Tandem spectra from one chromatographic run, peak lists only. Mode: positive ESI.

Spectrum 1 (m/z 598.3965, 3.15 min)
265.1036 | 100
194.0990 | 60
417.1091 | 53
480.9840 | 51
496.9236 | 51
244.0684 | 49
415.1568 | 49
427.1285 | 47
145.0631 | 45
180.0825 | 45
144.0632 | 44
299.0907 | 44
205.0903 | 42
167.0647 | 41
330.1106 | 41
401.1623 | 41
135.0386 | 40
298.1039 | 39
409.2307 | 39
577.1729 | 39
411.9926 | 38
225.9534 | 37
274.0471 | 37
523.3506 | 37
538.1101 | 37
343.1134 | 36
182.0453 | 35
190.0619 | 35
445.1827 | 35
487.5650 | 35
555.1310 | 35
595.3547 | 35
219.0982 | 33
266.1080 | 33
403.2514 | 32
533.3069 | 32

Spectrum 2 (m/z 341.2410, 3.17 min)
181.0495 | 100
339.2114 | 60
132.9541 | 56
211.0903 | 51
319.1363 | 51
136.0833 | 49
154.9236 | 49
162.9066 | 49
244.9924 | 48
97.0281 | 47
325.1429 | 46
110.0352 | 44
118.0833 | 43
187.8819 | 43
267.1557 | 41
307.1898 | 40
325.0927 | 40
189.0483 | 38
171.1163 | 37
174.1042 | 36
195.0954 | 36
261.0365 | 36
339.1282 | 36
137.0646 | 35
298.1519 | 34
151.0402 | 31
230.0061 | 28
322.1897 | 28
324.2108 | 26
134.9646 | 9
95.0819 | 8

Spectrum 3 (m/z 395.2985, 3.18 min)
393.1820 | 100
188.2038 | 84
309.0757 | 66
169.0352 | 64
330.1597 | 64
339.1354 | 64
300.1375 | 63
360.8792 | 58
312.6927 | 57
96.0408 | 53
390.9285 | 53
136.9038 | 51
237.0202 | 51
388.7521 | 50
211.0931 | 47
393.1083 | 47
378.2087 | 46
383.8715 | 46
250.0635 | 45
181.0532 | 43
380.0024 | 43
204.1666 | 41
333.1346 | 41
393.1371 | 41
162.0696 | 38
261.9405 | 37
343.2185 | 37
334.3123 | 36
204.1865 | 30
335.1277 | 26
364.3384 | 26
377.1724 | 17
393.1212 | 16
339.7476 | 7

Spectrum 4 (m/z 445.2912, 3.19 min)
356.1624 | 100
109.1000 | 98
423.1201 | 98
233.1154 | 92
385.9639 | 90
149.0951 | 86
168.1155 | 86
183.9211 | 84
227.0432 | 84
301.1310 | 84
147.0806 | 78
299.0836 | 78
355.2355 | 78
358.1365 | 78
443.1424 | 74
443.1820 | 74
117.0908 | 72
82.9725 | 70
153.0692 | 70
258.1447 | 62
275.2933 | 62
409.2264 | 62
402.2129 | 56
428.2351 | 56
429.0796 | 50
119.0474 | 48
149.1145 | 46
307.0956 | 46
387.8738 | 16
388.1599 | 10
429.1414 | 10

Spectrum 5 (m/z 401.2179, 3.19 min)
274.1325 | 100
315.0827 | 98
381.2213 | 98
339.1354 | 96
147.0565 | 92
376.0681 | 92
199.0925 | 90
323.1939 | 88
173.0870 | 86
176.1130 | 84
322.6755 | 82
218.8175 | 80
331.1873 | 80
385.1239 | 80
345.1823 | 78
365.3113 | 78
386.2102 | 76
205.0916 | 71
295.0677 | 69
330.1055 | 69
341.2382 | 69
383.1000 | 69
211.0931 | 65
383.1404 | 63
305.0696 | 57
389.1288 | 57
156.0573 | 51
211.8831 | 47
371.1300 | 41
385.2215 | 35
393.0715 | 33
397.1253 | 29
399.1461 | 24
213.0954 | 12
386.0225 | 10

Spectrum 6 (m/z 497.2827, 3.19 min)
388.6540 | 100
179.0668 | 95
495.1977 | 90
294.8217 | 83
298.8909 | 83
107.0512 | 79
181.0612 | 78
379.0605 | 78
199.0700 | 76
281.1642 | 76
145.0846 | 72
323.1367 | 72
279.1229 | 71
435.2094 | 71
265.1382 | 69
318.1771 | 69
416.1341 | 69
456.1474 | 69
219.1443 | 62
313.0834 | 62
376.2417 | 60
453.0887 | 60
494.2700 | 60
209.0600 | 59
325.1571 | 59
437.1375 | 59
464.2315 | 59
480.2596 | 59
301.0792 | 57
495.2702 | 57
438.0699 | 55
267.0987 | 53
285.1049 | 53
461.0432 | 53
388.9247 | 52
153.0544 | 50

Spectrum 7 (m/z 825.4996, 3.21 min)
137.0677 | 100
564.4520 | 94
633.4937 | 83
133.0988 | 78
280.3044 | 75
529.1657 | 73
403.1435 | 71
291.1709 | 70
587.1921 | 70
316.1469 | 67
333.0368 | 67
679.6212 | 65
712.0394 | 65
215.1423 | 63
302.9744 | 63
580.2122 | 63
301.0518 | 59
423.9803 | 59
821.7520 | 59
281.0645 | 57
389.1016 | 57
565.6628 | 57
621.9980 | 57
123.0953 | 56
345.0791 | 56
391.1688 | 56
506.9713 | 56
459.1784 | 54
671.1771 | 54
766.1448 | 54
461.1632 | 52
593.2151 | 52
595.2109 | 52
191.0370 | 51
348.9524 | 49
530.2098 | 49

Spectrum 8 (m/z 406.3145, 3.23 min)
336.8167 | 100
404.2157 | 99
191.0728 | 87
161.0658 | 84
398.1455 | 83
210.1174 | 81
395.2274 | 81
235.0427 | 77
349.1979 | 74
382.2270 | 73
317.1314 | 70
147.1218 | 69
361.3864 | 69
228.1391 | 63
277.0693 | 61
399.9261 | 61
251.1158 | 60
293.1402 | 60
370.0350 | 60
396.2263 | 59
113.0592 | 57
332.1951 | 57
151.0452 | 56
179.0777 | 56
395.7250 | 54
404.1378 | 54
395.6641 | 53
150.1317 | 51
266.1568 | 50
354.8723 | 50
341.2313 | 49
111.0793 | 47
143.1024 | 47

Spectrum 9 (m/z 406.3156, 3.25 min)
404.2430 | 100
395.2315 | 85
157.1905 | 63
321.1122 | 59
254.1423 | 58
344.6654 | 58
360.9779 | 58
387.0966 | 58
255.1424 | 54
84.9360 | 50
328.0990 | 49
287.1111 | 48
318.0639 | 47
351.2271 | 47
225.1676 | 46
335.0042 | 46
395.7271 | 46
337.0869 | 42
303.0957 | 41
291.1167 | 40
182.9700 | 39
207.1028 | 39
219.1445 | 38
263.1271 | 38
313.1224 | 37
381.0974 | 37
264.9215 | 36
388.3799 | 36
181.0454 | 34
209.1149 | 33
345.1199 | 33
387.2475 | 33

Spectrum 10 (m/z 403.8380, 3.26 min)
395.2296 | 100
133.9840 | 92
373.7261 | 84
110.0729 | 83
395.7234 | 81
385.1321 | 77
379.7198 | 75
197.0820 | 72
217.9591 | 70
329.0692 | 70
170.9941 | 69
203.1021 | 69
287.1414 | 69
389.0782 | 69
370.0618 | 67
401.7585 | 67
108.9942 | 64
388.2330 | 64
181.0454 | 62
381.9446 | 59
402.1894 | 58
401.2243 | 50
235.0884 | 48
246.1088 | 48
302.1058 | 48
278.1102 | 45
312.0284 | 45
331.1406 | 44
391.8343 | 42
384.2112 | 41
357.0308 | 31
379.1965 | 19
401.1685 | 17

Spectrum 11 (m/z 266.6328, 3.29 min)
209.1150 | 100
249.0737 | 100
258.0748 | 100
85.1048 | 96
194.0104 | 88
187.0567 | 84
221.0752 | 84
126.0221 | 82
127.1100 | 67
209.0402 | 67
193.1190 | 63
246.1026 | 63
178.9792 | 59
229.2103 | 57
259.2588 | 35
233.1492 | 31

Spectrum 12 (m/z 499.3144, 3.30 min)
497.1786 | 100
123.0425 | 64
197.0821 | 64
388.9331 | 59
345.9781 | 55
441.2998 | 55
454.4244 | 54
238.1890 | 52
415.1895 | 51
447.2340 | 51
96.0019 | 47
470.1931 | 47
209.1265 | 46
193.0140 | 43
238.0939 | 43
481.2332 | 43
226.0882 | 42
481.1371 | 42
457.6707 | 40
305.0944 | 37
374.1649 | 37
245.1142 | 36
409.1269 | 36
411.0685 | 36
273.0666 | 35
349.1608 | 35
295.1229 | 34
414.8085 | 34
497.2434 | 34
229.0507 | 33
386.1521 | 33
442.9524 | 33
176.0763 | 31
307.0612 | 31
455.1203 | 31
449.1464 | 28

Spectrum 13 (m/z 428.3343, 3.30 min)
350.0351 | 100
305.1639 | 93
276.1660 | 86
290.0959 | 86
176.0473 | 84
417.7477 | 81
263.0950 | 79
388.9645 | 79
426.2164 | 79
356.2005 | 78
365.2473 | 78
189.0895 | 76
271.1400 | 74
407.2571 | 72
426.0111 | 72
426.7534 | 72
174.9613 | 71
341.2314 | 71
370.1423 | 71
374.0187 | 71
415.2463 | 71
418.4108 | 71
425.2106 | 71
224.9975 | 69
393.0879 | 69
393.2023 | 69
417.6907 | 69
425.7234 | 69
307.2425 | 67
417.2476 | 67
297.9118 | 66
354.3216 | 66
377.2000 | 66
385.2416 | 66
357.1400 | 64
369.1209 | 64

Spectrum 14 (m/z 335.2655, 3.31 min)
259.8615 | 100
310.6734 | 95
273.8892 | 94
231.1544 | 82
181.0428 | 81
116.0705 | 79
302.2443 | 73
319.1544 | 73
274.9175 | 68
333.1751 | 66
150.9719 | 65
200.9472 | 65
100.0261 | 61
168.9760 | 61
185.0781 | 61
232.7908 | 61
292.0716 | 58
212.9767 | 55
296.0362 | 55
257.1072 | 53
333.1315 | 47
116.1584 | 10

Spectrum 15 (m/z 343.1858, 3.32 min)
181.0478 | 100
341.1638 | 51
133.0644 | 42
239.1757 | 39
263.1046 | 39
156.0849 | 38
201.0656 | 38
153.0524 | 37
296.9269 | 36
157.1057 | 35
185.1202 | 34
325.1719 | 33
207.1343 | 33
113.0613 | 30
137.0624 | 30
165.0879 | 29
301.0727 | 29
325.0867 | 29
151.0721 | 28
147.0422 | 27
164.0847 | 27
218.0326 | 27
326.2348 | 27
110.0374 | 26
296.1389 | 26
223.0944 | 25
323.2194 | 25
107.0462 | 25
269.8996 | 23
272.0712 | 23
341.2607 | 23
103.0555 | 21
295.1342 | 21
145.0488 | 20
259.0154 | 13
176.9751 | 7

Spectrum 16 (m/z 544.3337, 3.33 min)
343.0989 | 100
181.0511 | 89
155.0698 | 47
153.0527 | 46
345.1075 | 39
114.9990 | 28
395.0825 | 28
281.9827 | 27
199.0587 | 25
461.0566 | 24
541.1934 | 24
357.1323 | 24
176.1872 | 23
125.0610 | 23
310.1650 | 23
251.0874 | 22
325.0856 | 22
347.0781 | 22
182.0505 | 22
326.0874 | 22
375.1122 | 22
111.0457 | 21
299.0427 | 21
350.1057 | 21
470.9656 | 21
220.9716 | 21
344.0947 | 21
109.0275 | 20
134.1039 | 20
301.0969 | 20
413.1046 | 19
466.0602 | 19
495.1602 | 19
236.9561 | 18
133.0300 | 17
175.1034 | 17

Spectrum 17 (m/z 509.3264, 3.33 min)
181.0471 | 100
343.0969 | 65
153.0546 | 27
140.0461 | 24
281.0946 | 24
155.0773 | 23
507.1239 | 23
182.0571 | 23
345.0719 | 23
207.0656 | 22
405.0916 | 21
226.8187 | 21
183.0562 | 21
241.0626 | 21
344.1068 | 21
259.0922 | 20
386.1520 | 20
167.0661 | 20
215.0666 | 20
221.0751 | 20
132.1113 | 19
297.1601 | 19
393.9956 | 19
349.2648 | 19
301.9952 | 18
342.1029 | 18
147.0494 | 18
489.1834 | 18
137.0600 | 17
199.0562 | 17
255.9631 | 17
325.0965 | 17
235.0945 | 17
243.1059 | 17
345.1125 | 16
154.0532 | 14

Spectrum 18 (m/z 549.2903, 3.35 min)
526.9898 | 100
533.2247 | 63
337.1967 | 58
547.1766 | 53
275.0331 | 51
547.2402 | 51
131.0045 | 50
178.0594 | 50
483.1513 | 49
240.0690 | 47
264.0674 | 47
234.9086 | 46
468.9557 | 46
501.7393 | 46
529.1525 | 45
335.1720 | 43
366.9796 | 43
181.0482 | 41
365.1939 | 41
367.2579 | 41
419.0786 | 41
337.0945 | 39
501.1200 | 39
173.8971 | 38
451.2405 | 36
501.0621 | 36
287.0539 | 35
363.7051 | 35
159.0797 | 34
314.1551 | 34
389.8716 | 33
495.1205 | 33
525.0777 | 33
451.0377 | 30
255.9345 | 29
195.1039 | 28

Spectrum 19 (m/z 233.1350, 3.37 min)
211.1267 | 100
220.9096 | 91
133.0989 | 89
192.0643 | 89
174.9956 | 85
130.0090 | 74
231.0916 | 70
192.0919 | 65
154.9906 | 61
128.9494 | 59
195.0289 | 56

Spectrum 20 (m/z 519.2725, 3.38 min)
123.0425 | 100
213.9564 | 90
493.1302 | 90
187.0894 | 88
253.0303 | 88
380.9734 | 80
292.1532 | 78
407.2090 | 78
137.0601 | 75
480.4785 | 73
341.1690 | 72
404.0349 | 72
492.6576 | 72
319.0265 | 70
457.1346 | 70
360.1620 | 68
485.0557 | 68
503.1442 | 68
387.9607 | 67
441.5131 | 67
470.2493 | 67
498.9932 | 65
339.1836 | 62
375.9144 | 62
337.1602 | 60
404.0793 | 60
351.0745 | 58
384.8083 | 57
311.1822 | 55
500.2296 | 55
287.1922 | 53
453.2673 | 53
407.1609 | 52
323.1266 | 50
353.0943 | 50
369.2013 | 50

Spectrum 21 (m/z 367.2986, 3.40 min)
365.1929 | 100
195.0941 | 83
309.1323 | 76
307.1589 | 71
242.9510 | 68
365.1468 | 64
127.0764 | 59
253.1285 | 59
348.8859 | 56
125.0302 | 55
251.1191 | 54
251.0971 | 53
309.1619 | 53
261.0594 | 51
289.1682 | 51
194.0050 | 50
268.9919 | 50
311.0559 | 50
351.2238 | 47
319.3892 | 46
311.1787 | 45
111.9134 | 44
297.9635 | 44
353.1617 | 42
293.1370 | 41
94.0084 | 40
267.1968 | 40
341.2352 | 40
165.0164 | 37
167.0778 | 37
275.0595 | 37
111.9660 | 33
310.1652 | 31
308.1641 | 23
350.2028 | 19
111.9408 | 18

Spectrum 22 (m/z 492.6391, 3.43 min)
483.7874 | 100
401.2328 | 99
483.2744 | 90
161.0558 | 81
447.0970 | 77
254.1521 | 76
188.1033 | 72
333.1391 | 71
490.2099 | 64
477.2350 | 63
484.2753 | 63
427.9768 | 61
489.8190 | 61
432.7567 | 59
461.2494 | 59
262.1183 | 58
330.9709 | 58
327.0371 | 55
376.2152 | 55
298.1594 | 54
139.0356 | 53
268.1279 | 53
423.2071 | 52
425.1782 | 52
107.9644 | 51
338.1842 | 51
381.1912 | 51
145.0671 | 49
471.1389 | 49
287.0440 | 48
314.8575 | 48
366.1913 | 47
380.9543 | 47
490.8181 | 47
435.2396 | 46
177.1209 | 45

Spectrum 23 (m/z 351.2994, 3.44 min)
333.1969 | 100
349.1919 | 94
317.0890 | 79
235.1008 | 73
330.1422 | 65
125.0613 | 62
171.0983 | 62
275.0496 | 62
315.0939 | 62
320.9413 | 61
271.9860 | 60
314.9879 | 60
245.1049 | 58
279.0569 | 58
293.1676 | 58
196.0946 | 57
209.0402 | 57
331.0684 | 57
160.1329 | 56
313.3093 | 52
164.9704 | 51
236.2462 | 51
181.0830 | 49
319.1082 | 49
190.0018 | 46
232.1144 | 46
293.1326 | 46
184.2238 | 44
189.1087 | 44
300.1173 | 44
315.1893 | 44
333.2260 | 42
245.0737 | 39
335.2267 | 38
153.0547 | 37

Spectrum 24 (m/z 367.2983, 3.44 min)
309.1645 | 100
251.1214 | 94
207.0800 | 80
365.1257 | 67
321.2087 | 65
365.1943 | 65
365.2260 | 63
293.1574 | 54
125.0613 | 53
161.0608 | 53
309.1888 | 53
252.1512 | 52
209.0546 | 51
279.1566 | 51
295.0819 | 44
365.1606 | 44
234.9269 | 43
310.1721 | 43
311.1681 | 43
284.9408 | 42
220.0027 | 41
225.8430 | 41
265.0966 | 41
121.0642 | 38
145.1064 | 38
283.0564 | 38
325.0931 | 38
223.1302 | 37
349.1943 | 35
133.0599 | 34
291.1576 | 34
149.1342 | 33
342.3681 | 33
167.0726 | 27
253.1157 | 25
312.3591 | 20

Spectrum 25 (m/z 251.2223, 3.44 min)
220.1030 | 100
190.2130 | 91
209.9532 | 91
169.0743 | 82
232.0720 | 82
241.0319 | 76
249.1130 | 76
134.9832 | 73
203.0285 | 69
193.1191 | 67
239.0743 | 64
233.1614 | 58
101.1116 | 44
235.0459 | 40
214.9383 | 38

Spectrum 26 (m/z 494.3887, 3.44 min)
484.2848 | 100
380.1311 | 86
152.0496 | 81
209.0719 | 72
254.1519 | 72
275.0595 | 72
483.3132 | 72
462.1426 | 67
491.7882 | 65
387.0520 | 64
333.0081 | 62
401.9343 | 62
248.0856 | 60
474.1102 | 59
182.0562 | 58
273.1127 | 58
331.1118 | 58
241.1400 | 55
354.0933 | 55
483.2785 | 55
490.0378 | 54
135.0780 | 51
163.8300 | 51
284.1554 | 51
416.0090 | 51
475.2503 | 51
312.1481 | 49
367.2159 | 47
407.1006 | 47
421.2116 | 47
491.1836 | 47
376.0687 | 46
382.2288 | 46
465.5666 | 46
168.1829 | 44
332.2170 | 44

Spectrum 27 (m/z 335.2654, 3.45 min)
222.0852 | 100
329.0297 | 92
239.1112 | 85
279.1129 | 77
333.1824 | 74
225.1409 | 72
289.1309 | 72
317.1741 | 72
227.9740 | 68
245.0768 | 68
277.1125 | 68
310.0775 | 60
333.1279 | 59
332.1264 | 57
333.1570 | 49
120.0941 | 23

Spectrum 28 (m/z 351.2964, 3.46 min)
349.1608 | 100
349.1971 | 56
333.2021 | 51
308.0941 | 48
214.0786 | 40
307.2599 | 39
242.2226 | 35
307.1483 | 35
309.0203 | 35
189.0458 | 33
333.2332 | 33
317.1386 | 32
144.0537 | 32
276.0602 | 32
293.1315 | 32
348.9564 | 32
181.0482 | 31
255.1489 | 30
146.0715 | 30
163.0262 | 30
235.0986 | 30
330.9960 | 29
111.0835 | 28
277.0695 | 27
292.1498 | 27
299.1563 | 27
151.9244 | 27
217.0525 | 27
335.1829 | 27
264.0867 | 26
303.0749 | 26
250.8228 | 25
289.1748 | 25
312.9149 | 25
291.1237 | 25
334.1237 | 25

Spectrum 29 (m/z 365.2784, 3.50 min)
175.0009 | 100
243.0905 | 98
159.0571 | 96
236.9410 | 92
132.0520 | 87
342.1657 | 79
233.0886 | 77
119.0845 | 75
304.9764 | 72
127.0720 | 70
273.1226 | 68
309.1629 | 66
363.2500 | 66
257.0595 | 64
255.2761 | 62
330.0953 | 62
151.0380 | 60
273.1555 | 53
239.2282 | 51
278.9539 | 51
343.9125 | 51
363.1742 | 49
251.1223 | 45
309.7028 | 41
189.0705 | 30

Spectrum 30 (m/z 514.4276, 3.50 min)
199.1210 | 100
265.1679 | 100
472.7986 | 58
221.1381 | 48
399.1509 | 48
511.1380 | 48
177.0917 | 47
395.2331 | 46
411.2624 | 46
420.1181 | 46
211.1659 | 45
344.0638 | 45
290.1401 | 44
135.0989 | 43
328.2074 | 43
341.0992 | 42
356.0430 | 42
355.1500 | 41
127.0338 | 41
382.9178 | 40
249.1398 | 39
430.1527 | 38
495.2624 | 38
133.0645 | 37
422.2415 | 36
477.1609 | 35
512.2902 | 35
368.2157 | 34
440.2807 | 34
391.7992 | 33
436.1115 | 33
133.0829 | 32
224.0913 | 32
295.1504 | 32
279.7354 | 31
475.0466 | 31

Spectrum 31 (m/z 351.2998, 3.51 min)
235.0945 | 100
131.0797 | 81
349.1870 | 78
293.1406 | 74
349.1743 | 74
277.0562 | 72
191.1114 | 62
315.1363 | 62
154.0804 | 60
331.1734 | 60
239.7732 | 59
289.1185 | 56
251.1285 | 54
133.0438 | 53
151.0404 | 51
242.9478 | 51
179.1018 | 50
192.0340 | 50
251.0876 | 46
333.2079 | 41
168.0127 | 40
247.7285 | 40
131.0957 | 31
349.7970 | 31
206.9197 | 28
349.2650 | 21

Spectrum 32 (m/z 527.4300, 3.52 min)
525.3276 | 100
254.1488 | 77
279.1433 | 76
210.1175 | 72
408.0687 | 72
181.0493 | 71
207.0686 | 71
500.6658 | 71
265.0901 | 69
493.1921 | 69
235.1770 | 65
205.1177 | 63
209.1150 | 63
396.1393 | 63
511.1693 | 63
382.7269 | 60
481.1853 | 60
518.9860 | 60
517.3193 | 59
414.2010 | 57
265.9428 | 56
290.1468 | 56
464.0052 | 56
272.1009 | 55
525.1491 | 55
137.0578 | 53
341.2315 | 53
524.8340 | 53
255.0568 | 52
300.0897 | 52
390.7246 | 52
231.1363 | 51
291.2765 | 51
429.2328 | 51
435.2476 | 51
441.2748 | 51

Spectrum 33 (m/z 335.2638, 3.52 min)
294.1086 | 100
152.1035 | 84
333.1570 | 84
296.1013 | 72
251.0970 | 69
280.0816 | 62
295.0922 | 59
183.0724 | 57
287.0910 | 54
126.9441 | 51
267.9258 | 51
282.0162 | 50
181.0535 | 48
193.0887 | 48
110.9703 | 47
308.0872 | 47
320.2075 | 44
291.1203 | 38
272.0976 | 31
218.9827 | 26
294.1905 | 21

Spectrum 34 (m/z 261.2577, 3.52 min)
259.0956 | 100
101.0716 | 41
225.1588 | 39
125.9530 | 36
229.1652 | 35
245.1080 | 35
179.1390 | 33
165.9481 | 32
147.0809 | 32
195.8857 | 31
217.9622 | 31
201.0403 | 30
176.0130 | 29
199.0620 | 29
220.0912 | 29
188.0950 | 28
138.9862 | 27
243.1844 | 26
259.1564 | 26
219.0593 | 26
221.0516 | 24
163.1075 | 23
222.9341 | 23
245.1796 | 23
241.0875 | 21
116.0620 | 17
259.2749 | 13

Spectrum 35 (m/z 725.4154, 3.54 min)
337.1750 | 100
542.6345 | 100
315.8150 | 98
399.0477 | 98
418.1345 | 93
682.8421 | 89
120.0833 | 84
561.2619 | 84
181.0510 | 82
425.2028 | 82
490.1218 | 80
226.9239 | 78
475.1943 | 78
485.1831 | 75
510.0187 | 75
386.0625 | 73
469.0983 | 73
503.1624 | 73
653.4409 | 73
595.2386 | 71
691.2335 | 71
492.2605 | 69
271.0616 | 67
307.0056 | 67
421.2201 | 67
311.1683 | 65
331.1121 | 65
525.2695 | 65
665.1651 | 65
211.0850 | 64
319.1013 | 62
203.1024 | 60
429.1012 | 60
531.8705 | 60
694.1871 | 60
443.2250 | 58

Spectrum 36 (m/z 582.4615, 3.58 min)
579.8431 | 100
580.3408 | 94
197.0795 | 70
579.8976 | 70
171.0281 | 65
269.1779 | 63
301.0522 | 57
306.9812 | 57
371.1577 | 54
571.8370 | 53
231.0638 | 52
478.0611 | 52
565.3324 | 52
320.0367 | 51
427.1908 | 51
97.0890 | 50
580.8492 | 49
317.1707 | 48
316.1262 | 47
520.1563 | 47
580.3952 | 46
579.3239 | 45
267.0635 | 43
293.1404 | 43
133.0806 | 42
351.2014 | 42
578.6804 | 42
269.0898 | 41
355.1463 | 41
210.0830 | 40
321.1696 | 40
326.1165 | 40
399.1589 | 39
572.3367 | 39
580.4335 | 39
119.0476 | 38

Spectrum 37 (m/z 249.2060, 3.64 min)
198.0582 | 100
208.9884 | 92
142.0121 | 80
229.2164 | 78
232.0356 | 52
247.0525 | 28

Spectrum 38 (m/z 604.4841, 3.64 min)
601.8530 | 100
519.1356 | 83
595.5587 | 76
341.1285 | 75
209.0776 | 71
285.0785 | 71
208.0690 | 69
287.6948 | 69
257.0786 | 68
195.0567 | 65
410.1338 | 65
526.1816 | 65
412.1545 | 64
602.3126 | 63
309.1917 | 61
197.0235 | 60
394.1499 | 60
583.3515 | 56
589.2823 | 56
377.1924 | 55
380.1233 | 55
472.2232 | 55
602.4053 | 53
602.3648 | 52
335.1465 | 51
530.3203 | 49
376.1497 | 48
555.1784 | 48
283.1702 | 45
367.0977 | 45
514.1382 | 45
315.0833 | 44
383.1786 | 44
395.0945 | 44
551.3221 | 44
455.0992 | 43

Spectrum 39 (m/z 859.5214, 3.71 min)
441.1513 | 100
372.8578 | 24
131.0502 | 24
442.1517 | 21
371.1232 | 20
649.8498 | 20
123.0823 | 18
351.7535 | 18
403.2120 | 18
437.2301 | 18
786.1622 | 17
441.4046 | 16
498.1093 | 16
112.8394 | 16
237.0850 | 16
499.0957 | 16
710.6820 | 16
432.9346 | 15
234.0921 | 15
602.6743 | 15
610.2103 | 15
403.1281 | 14
441.3085 | 14
106.9352 | 13
281.0349 | 13
517.1340 | 13
413.2461 | 13
810.7422 | 13
406.7918 | 12
207.9945 | 12
435.8665 | 12
440.1389 | 12
123.0470 | 11
399.1073 | 11
421.2078 | 11
459.1578 | 11

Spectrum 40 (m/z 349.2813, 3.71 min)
126.0155 | 100
206.1592 | 98
143.0050 | 96
277.2187 | 92
311.0911 | 91
324.2149 | 91
331.0722 | 91
291.0254 | 87
301.1593 | 85
305.0946 | 81
347.1838 | 81
126.1474 | 77
238.0695 | 74
261.8670 | 74
242.0494 | 64
307.2881 | 64
156.0925 | 62
192.1003 | 62
297.0987 | 62
295.1436 | 57
294.0542 | 55
331.1844 | 53
283.1335 | 47

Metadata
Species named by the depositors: Homo sapiens
Acquired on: maXis
Study: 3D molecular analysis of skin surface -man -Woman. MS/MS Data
